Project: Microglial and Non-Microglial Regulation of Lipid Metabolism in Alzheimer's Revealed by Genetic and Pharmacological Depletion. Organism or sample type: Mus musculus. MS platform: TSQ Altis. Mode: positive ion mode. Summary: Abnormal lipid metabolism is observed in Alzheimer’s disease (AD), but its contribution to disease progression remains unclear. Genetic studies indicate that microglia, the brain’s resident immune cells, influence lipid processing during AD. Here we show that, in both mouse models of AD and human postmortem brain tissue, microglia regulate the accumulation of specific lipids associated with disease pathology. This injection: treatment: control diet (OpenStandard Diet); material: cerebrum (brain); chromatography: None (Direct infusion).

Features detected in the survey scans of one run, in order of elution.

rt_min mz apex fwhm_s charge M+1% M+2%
12.38 585.4 2.2e5 165 - - -
12.38 586.4 2.2e5 150 - - -
12.38 929.4 2.0e5 14 - - -
12.38 568.3 1.9e5 21 - - -
12.38 520.3 1.8e5 46 - - -
12.38 518.6 1.4e5 9 - - -
12.39 925.6 2.7e5 163 - - -
12.39 571.2 2.4e5 22 - - -
12.39 552.6 2.4e5 14 - - -
12.39 656.7 2.4e5 12 - - -
12.39 593.8 2.3e5 11 - - -
12.39 998.9 2.3e5 7 - - -
12.39 644.2 2.2e5 14 - - -
12.39 994.2 2.2e5 19 - - -
12.39 903.1 2.1e5 5 - - -
12.39 659.0 2.1e5 25 - - -
12.39 576.9 1.8e5 14 - - -
12.39 556.1 1.7e5 11 - - -
12.39 562.0 1.7e5 6 - - -
12.41 570.5 2.7e5 214 - - -
12.41 965.4 2.6e5 35 - - -
12.41 573.8 2.6e5 5 - - -
12.41 556.7 2.2e5 7 - - -
12.41 606.9 2.1e5 10 - - -
12.41 685.0 2.0e5 5 - - -
12.41 546.7 1.5e5 10 - - -
12.41 512.1 1.4e5 11 - - -
12.43 975.0 2.5e5 52 - - -
12.43 617.6 2.5e5 21 - - -
12.43 620.4 2.2e5 44 - - -
12.43 910.0 2.2e5 9 - - -
12.43 664.3 1.9e5 19 - - -
12.44 712.9 2.5e5 10 - - -
12.44 663.9 2.3e5 21 - - -
12.44 613.9 2.1e5 11 - - -
12.44 644.6 2.0e5 24 - - -
12.46 927.5 2.7e5 10 - - -
12.46 596.9 2.5e5 28 - - -
12.46 658.5 2.3e5 32 - - -
12.46 988.2 2.1e5 5 - - -
12.46 577.8 1.9e5 15 - - -
12.46 523.9 1.6e5 22 - - -
12.48 919.8 2.6e5 24 - - -
12.48 649.5 2.3e5 49 - - -
12.48 559.9 2.2e5 11 - - -
12.48 944.9 1.9e5 8 - - -
12.48 608.3 1.8e5 8 - - -
12.51 625.2 2.6e5 36 - - -
12.51 589.2 2.5e5 17 - - -
12.51 989.0 2.4e5 7 - - -
12.51 650.0 2.0e5 26 - - -
12.51 932.0 2.0e5 10 - - -
12.53 575.5 2.7e5 7 - - -
12.53 651.8 2.7e5 12 - - -
12.53 955.7 2.7e5 171 - - -
12.53 611.3 2.6e5 22 - - -
12.53 946.9 2.6e5 19 - - -
12.53 949.9 2.4e5 8 - - -
12.53 977.1 2.0e5 15 - - -
12.53 986.0 1.8e5 9 - - -
12.53 607.9 1.8e5 8 - - -
12.53 512.4 1.7e5 8 - - -
12.54 558.6 2.6e5 26 - - -
12.54 611.0 2.5e5 160 - - -
12.54 999.4 2.4e5 192 - - -
12.54 987.1 2.3e5 8 - - -
12.54 891.0 1.7e5 16 - - -
12.56 918.8 2.7e5 14 - - -
12.56 927.0 2.6e5 15 - - -
12.56 663.5 2.4e5 29 - - -
12.56 968.3 2.4e5 17 - - -
12.56 590.0 1.9e5 26 - - -
12.58 975.5 2.7e5 16 1 81 -
12.58 875.8 2.6e5 18 - - -
12.58 515.0 2.2e5 9 - - -
12.58 656.3 1.9e5 23 - - -
12.58 583.6 1.7e5 11 - - -
12.59 958.6 2.7e5 23 - - -
12.59 995.6 2.6e5 16 - - -
12.59 604.0 2.6e5 28 - - -
12.59 559.1 2.5e5 8 - - -
12.59 546.0 2.3e5 10 - - -
12.59 978.0 2.2e5 25 - - -
12.59 643.6 2.0e5 25 - - -
12.59 685.0 1.5e5 9 - - -
12.61 944.1 2.5e5 14 - - -
12.61 564.4 1.9e5 20 - - -
12.63 573.2 2.8e5 7 - - -
12.63 714.7 2.6e5 15 - - -
12.63 998.0 2.5e5 25 - - -
12.63 585.7 2.1e5 26 - - -
12.63 967.2 2.1e5 10 - - -
12.63 646.2 2.1e5 8 - - -
12.63 664.7 1.9e5 13 - - -
12.63 592.4 1.7e5 17 - - -
12.64 589.6 2.6e5 23 - - -
12.64 671.9 2.4e5 7 - - -
12.64 951.4 2.3e5 7 - - -
12.64 585.1 2.3e5 20 - - -
12.64 587.8 1.9e5 19 - - -
12.66 989.9 2.7e5 21 - - -
12.66 659.8 2.6e5 20 - - -
12.66 947.4 2.6e5 30 1 90 -
12.66 513.0 2.1e5 20 - - -
12.66 960.9 1.8e5 10 - - -
12.68 648.2 2.4e5 17 - - -
12.69 631.8 2.7e5 11 - - -
12.69 871.2 2.4e5 9 - - -
12.69 584.4 1.8e5 11 - - -
12.71 890.1 2.7e5 11 - - -
12.71 888.9 2.7e5 6 - - -
12.71 950.9 2.5e5 6 - - -
12.71 943.2 2.4e5 16 - - -
12.73 872.9 2.7e5 10 - - -
12.73 662.9 2.6e5 31 1 66 -
12.73 950.3 2.1e5 8 - - -
12.73 544.9 2.0e5 9 - - -
12.76 969.4 2.7e5 20 - - -
12.76 987.8 2.6e5 27 - - -
12.76 597.3 2.6e5 34 - - -
12.76 666.7 2.5e5 12 - - -
12.76 965.1 2.2e5 14 - - -
12.76 562.4 1.7e5 17 - - -
12.78 570.7 2.3e5 15 - - -
12.78 561.0 1.9e5 9 - - -
12.78 582.9 1.8e5 11 - - -
12.79 901.8 2.6e5 9 - - -
12.79 573.8 2.6e5 9 - - -
12.79 986.1 2.4e5 10 - - -
12.79 993.2 2.4e5 18 - - -
12.79 511.5 2.1e5 6 - - -
12.79 567.9 1.8e5 14 - - -
12.79 642.9 1.8e5 8 - - -
12.81 647.2 2.7e5 21 - - -
12.81 958.8 2.6e5 16 - - -
12.81 949.8 2.5e5 8 - - -
12.81 655.3 2.2e5 11 - - -
12.81 685.9 2.1e5 8 - - -
12.83 610.6 2.4e5 14 - - -
12.83 608.6 2.0e5 5 - - -
12.83 552.6 1.5e5 14 - - -
12.84 923.6 2.4e5 28 - - -
12.84 657.7 2.2e5 20 - - -
12.88 988.3 2.7e5 12 - - -
12.88 604.8 2.6e5 7 - - -
12.88 955.0 2.5e5 15 - - -
12.88 512.0 1.6e5 21 - - -
12.89 619.6 2.2e5 26 - - -
12.89 659.1 2.0e5 10 - - -
12.91 991.3 2.5e5 56 - - -
12.91 996.2 2.1e5 16 - - -
12.93 885.3 2.6e5 14 - - -
12.93 657.4 2.4e5 37 - - -
